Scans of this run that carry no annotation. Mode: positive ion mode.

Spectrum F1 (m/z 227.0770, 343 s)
#m/z, intensity
179.0699, 1.00
194.0936, 0.35
151.0739, 0.32
109.0284, 0.20
180.0721, 0.19
169.0486, 0.17
163.0725, 0.15
147.0446, 0.12
119.0458, 0.11
161.0577, 0.09

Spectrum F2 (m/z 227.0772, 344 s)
#m/z, intensity
179.0702, 1.00
194.0937, 0.44
151.0763, 0.29
169.0518, 0.23
109.0308, 0.23
147.0440, 0.16
180.0769, 0.16
119.0510, 0.14
137.0618, 0.13
141.0583, 0.07

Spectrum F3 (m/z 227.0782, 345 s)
#m/z, intensity
179.0705, 1.00
194.0928, 0.41
151.0746, 0.36
169.0511, 0.30
109.0282, 0.25
163.0748, 0.20
119.0471, 0.15
161.0584, 0.09
147.0428, 0.09
133.0630, 0.09

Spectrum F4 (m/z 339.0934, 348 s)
#m/z, intensity
147.0455, 1.00
149.0597, 0.48
177.0545, 0.34
235.0732, 0.26
159.0429, 0.24
121.0646, 0.21
103.0528, 0.12
195.0634, 0.08
277.0850, 0.07
131.0503, 0.07

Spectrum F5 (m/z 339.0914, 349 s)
#m/z, intensity
147.0459, 1.00
149.0613, 0.47
177.0554, 0.39
235.0741, 0.28
159.0448, 0.20
121.0640, 0.19
235.1146, 0.11
249.0907, 0.10
277.0865, 0.08
93.0692, 0.08

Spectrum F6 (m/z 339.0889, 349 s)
#m/z, intensity
147.0455, 1.00
149.0585, 0.43
177.0538, 0.34
235.0775, 0.33
159.0445, 0.16
121.0622, 0.09
91.0528, 0.09
131.0458, 0.09
121.0909, 0.09
249.0933, 0.08

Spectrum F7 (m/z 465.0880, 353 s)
#m/z, intensity
303.0500, 1.00
287.0510, 0.41
304.0477, 0.14
288.0601, 0.14
97.0282, 0.07
145.0500, 0.07
85.0286, 0.06
305.0598, 0.05
345.0972, 0.03
289.0746, 0.03

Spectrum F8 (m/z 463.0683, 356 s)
#m/z, intensity
287.0548, 1.00
303.0496, 0.20
288.0599, 0.13
145.0626, 0.04
304.0571, 0.03
406.3337, 0.03
376.2731, 0.03

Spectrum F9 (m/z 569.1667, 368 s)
#m/z, intensity
177.0544, 1.00
195.0645, 0.21
178.0565, 0.14
213.0758, 0.06
195.1054, 0.06
176.9077, 0.05
145.0270, 0.04

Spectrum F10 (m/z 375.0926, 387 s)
#m/z, intensity
163.0391, 1.00
177.0549, 0.46
149.0591, 0.37
121.0632, 0.14
181.0478, 0.13
164.0394, 0.09
159.0396, 0.08
175.0405, 0.07
178.0572, 0.06
195.0687, 0.05

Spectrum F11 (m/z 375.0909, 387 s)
#m/z, intensity
163.0394, 1.00
177.0546, 0.37
149.0580, 0.33
164.0421, 0.14
121.0659, 0.12
181.0521, 0.10
175.0405, 0.08
293.0831, 0.06
159.0482, 0.06
195.0630, 0.05

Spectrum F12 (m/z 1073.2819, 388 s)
#m/z, intensity
375.1072, 1.00
357.0983, 0.89
163.0418, 0.40
358.0967, 0.19
177.0549, 0.19
195.0647, 0.17
376.1130, 0.16
181.0489, 0.10
537.1643, 0.07
164.0401, 0.05

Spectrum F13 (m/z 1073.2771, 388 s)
#m/z, intensity
375.1070, 1.00
357.0959, 0.89
163.0391, 0.35
376.1091, 0.23
358.0995, 0.22
177.0545, 0.15
195.0643, 0.14
537.1533, 0.11
181.0512, 0.10
377.1052, 0.06

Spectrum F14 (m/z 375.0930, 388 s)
#m/z, intensity
163.0397, 1.00
177.0536, 0.40
149.0592, 0.33
181.0494, 0.13
121.0647, 0.13
164.0458, 0.11
175.0370, 0.10
178.0595, 0.06
150.0616, 0.06
293.0818, 0.06

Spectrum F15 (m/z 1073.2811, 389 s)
#m/z, intensity
375.1062, 1.00
357.0965, 0.73
163.0397, 0.35
376.1074, 0.20
177.0560, 0.18
358.1001, 0.15
195.0641, 0.15
181.0478, 0.09
537.1512, 0.08
537.2642, 0.03

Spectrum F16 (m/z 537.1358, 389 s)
#m/z, intensity
163.0383, 1.00
177.0559, 0.52
181.0506, 0.27
195.0628, 0.20
357.0934, 0.14
245.9375, 0.13
149.0599, 0.13
178.0626, 0.09
179.0670, 0.09
164.0397, 0.08

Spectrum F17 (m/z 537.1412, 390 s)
#m/z, intensity
163.0380, 1.00
177.0539, 0.46
181.0504, 0.29
149.0578, 0.13
195.0630, 0.12
357.0950, 0.11
164.0394, 0.09
167.0954, 0.06
179.0688, 0.06
178.0496, 0.06

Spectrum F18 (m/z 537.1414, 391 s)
#m/z, intensity
163.0398, 1.00
177.0555, 0.41
181.0483, 0.23
357.0918, 0.12
164.0405, 0.12
195.0578, 0.10
179.0692, 0.08
149.0566, 0.06
311.0932, 0.05
178.0549, 0.05

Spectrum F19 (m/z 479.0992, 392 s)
#m/z, intensity
317.0672, 1.00
318.0662, 0.26
85.0303, 0.14
320.3503, 0.06
163.0477, 0.06
81.0280, 0.05
386.2307, 0.05

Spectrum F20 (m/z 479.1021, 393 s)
#m/z, intensity
317.0677, 1.00
318.0642, 0.17
85.0276, 0.16
61.0343, 0.04
97.0270, 0.04
318.1791, 0.04
235.0793, 0.04
319.0804, 0.03
226.0639, 0.03
161.0612, 0.03

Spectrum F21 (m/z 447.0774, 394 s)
#m/z, intensity
271.0595, 1.00
272.0610, 0.13
287.0581, 0.11
273.0599, 0.05

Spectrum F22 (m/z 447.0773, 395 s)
#m/z, intensity
271.0567, 1.00
272.0642, 0.20
287.0547, 0.11
85.0262, 0.03
428.2200, 0.03
268.1834, 0.03

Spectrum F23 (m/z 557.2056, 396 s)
#m/z, intensity
177.0538, 1.00
165.0939, 0.35
195.0649, 0.25
167.1046, 0.19
149.0580, 0.15
137.0981, 0.15
359.1498, 0.14
178.0545, 0.13
167.0730, 0.12
183.0973, 0.08

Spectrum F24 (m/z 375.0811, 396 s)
#m/z, intensity
163.0401, 1.00
149.0606, 0.43
177.0552, 0.42
121.0658, 0.13
181.0503, 0.12
164.0392, 0.09
159.0459, 0.07
293.0737, 0.06
178.0544, 0.06
145.0293, 0.05

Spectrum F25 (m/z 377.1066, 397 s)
#m/z, intensity
163.0392, 1.00
177.0555, 0.47
149.0596, 0.34
164.0434, 0.22
181.0514, 0.14
178.0583, 0.13
121.0675, 0.10
195.0646, 0.09
150.0593, 0.08
151.0730, 0.06

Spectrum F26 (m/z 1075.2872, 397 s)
#m/z, intensity
375.1097, 1.00
357.0965, 0.84
163.0412, 0.41
376.1075, 0.32
358.0959, 0.27
195.0635, 0.23
377.1256, 0.18
177.0539, 0.15
181.0497, 0.10
537.1655, 0.09

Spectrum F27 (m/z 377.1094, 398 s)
#m/z, intensity
163.0388, 1.00
177.0545, 0.46
149.0581, 0.38
164.0409, 0.30
181.0477, 0.20
179.0646, 0.10
178.0566, 0.10
121.0678, 0.08
105.0689, 0.05
93.0687, 0.05

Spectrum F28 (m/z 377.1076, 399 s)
#m/z, intensity
163.0405, 1.00
177.0561, 0.47
149.0600, 0.33
164.0442, 0.19
121.0653, 0.17
150.0603, 0.14
159.0385, 0.10
195.0644, 0.09
181.0564, 0.09
293.0735, 0.09

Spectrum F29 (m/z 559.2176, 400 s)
#m/z, intensity
177.0557, 1.00
167.1064, 0.68
195.0619, 0.29
203.1254, 0.22
361.1650, 0.16
185.1142, 0.12
165.0920, 0.12
379.1801, 0.10
121.1007, 0.09
159.0429, 0.09

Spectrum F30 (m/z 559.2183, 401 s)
#m/z, intensity
177.0556, 1.00
167.1059, 0.61
185.1170, 0.43
195.0615, 0.28
178.0578, 0.19
203.1268, 0.19
361.1617, 0.16
149.0929, 0.14
343.1526, 0.12
121.1033, 0.10

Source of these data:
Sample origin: Eremophila magnifica
Instrument: micrOTOF-Q II
Study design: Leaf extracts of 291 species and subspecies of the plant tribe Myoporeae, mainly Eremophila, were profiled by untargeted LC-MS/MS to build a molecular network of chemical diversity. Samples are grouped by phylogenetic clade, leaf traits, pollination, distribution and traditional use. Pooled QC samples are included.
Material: leaf extract
Setting: eremean
Phylogenetic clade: h
Dataset: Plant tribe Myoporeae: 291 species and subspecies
